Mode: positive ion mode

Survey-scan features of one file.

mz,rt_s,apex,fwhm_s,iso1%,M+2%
736.755,980,1.0e1,6,-,-
669.573,980,7.1e0,5,-,-
111.524,980,2.9e1,6,-,-
538.530,980,2.8e1,7,-,-
644.609,980,2.7e1,5,-,-
624.652,980,2.4e1,3,-,-
647.607,980,1.9e1,8,-,-
569.591,980,1.8e1,4,-,-
671.626,980,1.4e1,3,-,-
149.936,980,1.3e1,3,-,-
716.213,980,8.1e0,4,-,-
508.481,981,2.1e1,5,-,-
640.627,981,1.7e1,3,-,-
636.650,981,3.3e1,9,-,-
581.591,981,2.3e1,9,-,-
560.521,981,2.2e1,15,-,-
112.092,981,1.4e1,4,-,-
443.344,981,1.3e1,8,-,-
570.614,981,1.1e1,4,-,-
605.582,982,2.3e1,3,-,-
661.649,982,2.2e1,5,-,-
520.477,982,1.3e1,6,-,-
142.991,982,8.1e0,6,-,-
634.623,982,3.3e1,8,-,-
273.172,982,2.4e1,5,-,-
624.212,982,2.3e1,4,-,-
565.560,982,2.1e1,4,-,-
612.572,982,1.7e1,6,-,-
559.499,982,1.2e1,4,-,-
733.706,982,6.7e0,3,-,-
602.561,983,3.1e1,10,-,-
593.580,983,3.1e1,6,-,-
568.585,983,3.1e1,12,-,-
110.022,983,7.1e0,7,-,-
590.571,983,3.5e1,5,-,-
103.959,983,2.9e1,26,-,-
610.615,983,2.7e1,4,-,-
652.670,983,2.4e1,7,-,-
694.737,983,1.3e1,4,-,-
105.957,983,1.2e1,14,-,-
184.989,984,3.3e1,15,-,-
704.697,984,2.0e1,4,-,-
638.215,984,1.8e1,3,-,-
655.581,984,1.3e1,5,-,-
734.701,984,8.1e0,4,-,-
621.616,984,2.8e1,11,-,-
628.583,984,2.0e1,5,-,-
613.194,984,1.5e1,5,-,-
443.334,984,9.1e0,4,-,-
715.635,984,8.3e0,3,-,-
556.472,984,6.7e0,4,-,-
184.992,985,3.0e1,4,-,-
243.887,985,2.4e1,5,-,-
574.549,985,2.0e1,6,-,-
617.590,985,2.0e1,6,-,-
573.514,985,1.8e1,7,-,-
656.609,985,1.6e1,3,-,-
583.602,985,1.6e1,4,-,-
496.481,985,1.3e1,4,-,-
626.217,985,1.2e1,6,-,-
605.591,985,2.8e1,6,-,-
601.547,985,2.0e1,9,-,-
639.677,985,1.5e1,4,-,-
136.025,985,1.4e1,5,-,-
547.504,985,1.4e1,8,-,-
259.156,985,8.8e0,6,-,-
579.575,986,2.2e1,4,-,-
480.456,986,1.1e1,4,-,-
683.649,986,1.1e1,3,-,-
759.225,986,9.1e0,4,-,-
596.606,986,3.7e1,4,-,-
550.543,986,3.1e1,6,-,-
565.544,986,2.9e1,5,-,-
595.596,986,2.3e1,7,-,-
406.335,986,2.3e1,6,-,-
650.649,987,2.9e1,6,-,-
556.577,987,2.6e1,6,-,-
223.988,987,1.5e1,7,-,-
525.528,987,1.3e1,5,-,-
186.984,987,1.2e1,5,-,-
615.152,987,1.0e1,4,-,-
604.581,987,2.8e1,5,-,-
532.490,987,2.1e1,8,-,-
540.550,987,2.1e1,4,-,-
631.612,987,2.0e1,4,-,-
512.511,987,1.9e1,7,-,-
702.704,987,1.8e1,5,-,-
698.657,987,1.6e1,4,-,-
113.021,987,1.1e1,6,-,-
626.205,987,9.1e0,4,-,-
646.623,988,2.4e1,5,-,-
182.968,988,1.7e1,4,-,-
694.710,988,1.4e1,7,-,-
735.698,988,8.7e0,6,-,-
538.541,988,2.9e1,4,-,-
624.649,988,2.6e1,3,-,-
706.704,988,1.6e1,6,-,-
528.554,988,1.2e1,3,-,-
142.997,988,1.1e1,4,-,-
355.287,988,1.0e1,5,-,-
790.651,988,9.1e0,3,-,-
636.630,989,3.0e1,8,-,-
552.542,989,3.0e1,4,-,-
215.132,989,1.6e1,4,-,-
684.641,989,1.5e1,3,-,-
578.554,990,3.6e1,3,-,-
612.628,990,1.6e1,8,-,-
257.137,990,4.8e0,4,-,-
566.561,990,3.6e1,5,-,-
564.559,990,3.4e1,9,-,-
596.611,990,3.0e1,4,-,-
631.588,990,2.6e1,5,-,-
716.733,990,8.5e0,7,-,-
399.330,990,6.1e0,5,-,-
619.607,991,3.2e1,6,-,-
576.557,991,3.0e1,3,-,-
143.963,991,2.4e1,7,-,-
520.477,991,1.7e1,5,-,-
496.488,991,1.6e1,5,-,-
494.464,991,1.3e1,5,-,-
186.981,991,1.3e1,4,-,-
532.480,991,1.2e1,4,-,-
535.516,991,1.1e1,4,-,-
531.475,991,8.0e0,5,-,-
799.692,991,6.1e0,4,-,-
643.599,991,1.6e1,4,-,-
140.999,991,1.6e1,5,-,-
590.562,992,3.1e1,4,-,-
548.518,992,2.5e1,16,-,-
657.609,992,2.2e1,5,-,-
215.125,992,1.3e1,3,-,-
623.633,993,3.4e1,6,-,-
610.620,993,3.0e1,5,-,-
640.595,993,1.9e1,5,-,-
651.652,993,1.8e1,5,-,-
556.573,993,1.3e1,5,-,-
633.626,993,2.4e1,13,-,-
526.535,993,2.2e1,3,-,-
487.377,993,1.8e1,5,-,-
546.498,993,1.5e1,4,-,-
547.539,993,9.1e0,5,-,-
660.651,994,2.5e1,10,-,-
217.110,994,1.7e1,8,-,-
184.992,995,2.7e1,5,-,-
619.594,995,2.2e1,3,-,-
539.549,995,1.3e1,4,-,-
531.461,995,1.2e1,5,-,-
584.503,995,1.7e1,6,-,-
534.499,995,1.6e1,5,-,-
551.545,995,1.6e1,7,-,-
102.094,995,1.5e1,6,-,-
141.958,995,6.1e0,5,-,-
620.604,996,2.9e1,5,-,-
676.666,996,2.3e1,8,-,-
617.581,996,1.9e1,2,-,-
674.663,996,1.9e1,5,-,-
585.513,996,1.5e1,4,-,-
496.502,996,1.1e1,4,-,-
545.490,996,1.0e1,3,-,-
637.537,996,8.1e0,6,-,-
662.638,996,2.8e1,7,-,-
670.623,996,1.7e1,6,-,-
129.993,996,1.3e1,2,-,-
584.622,996,1.1e1,4,-,-
481.454,996,6.2e0,4,-,-
590.571,997,2.7e1,6,-,-
567.566,997,2.5e1,3,-,-
359.255,997,1.2e1,6,-,-
774.787,997,7.1e0,4,-,-
146.986,998,3.6e1,8,-,-
550.537,998,2.7e1,5,-,-
583.482,998,9.1e0,4,-,-
635.621,998,2.9e1,6,-,-
562.534,998,2.4e1,10,-,-
261.144,999,2.5e1,3,-,-
150.036,999,1.2e1,5,-,-
512.529,999,1.4e1,3,-,-
136.025,999,1.4e1,7,-,-
124.085,999,1.4e1,6,-,-
586.537,999,1.4e1,4,-,-
622.632,1000,3.4e1,9,-,-
102.088,1000,1.9e1,6,-,-
532.484,1000,1.5e1,3,-,-
513.526,1000,7.1e0,6,-,-
553.547,1000,2.2e1,9,-,-
226.955,1000,7.1e0,4,-,-
631.591,1001,2.7e1,6,-,-
665.654,1001,1.3e1,4,-,-
594.612,1001,3.0e1,3,-,-
544.491,1001,1.1e1,4,-,-
752.682,1001,8.1e0,3,-,-
602.572,1002,2.2e1,4,-,-
674.655,1002,1.5e1,7,-,-
520.499,1002,1.3e1,7,-,-
704.727,1002,1.0e1,5,-,-
182.194,1002,2.8e1,3,-,-
632.608,1002,2.5e1,2,-,-
572.522,1002,1.9e1,8,-,-
170.099,1002,1.4e1,17,-,-
546.502,1002,1.3e1,6,-,-
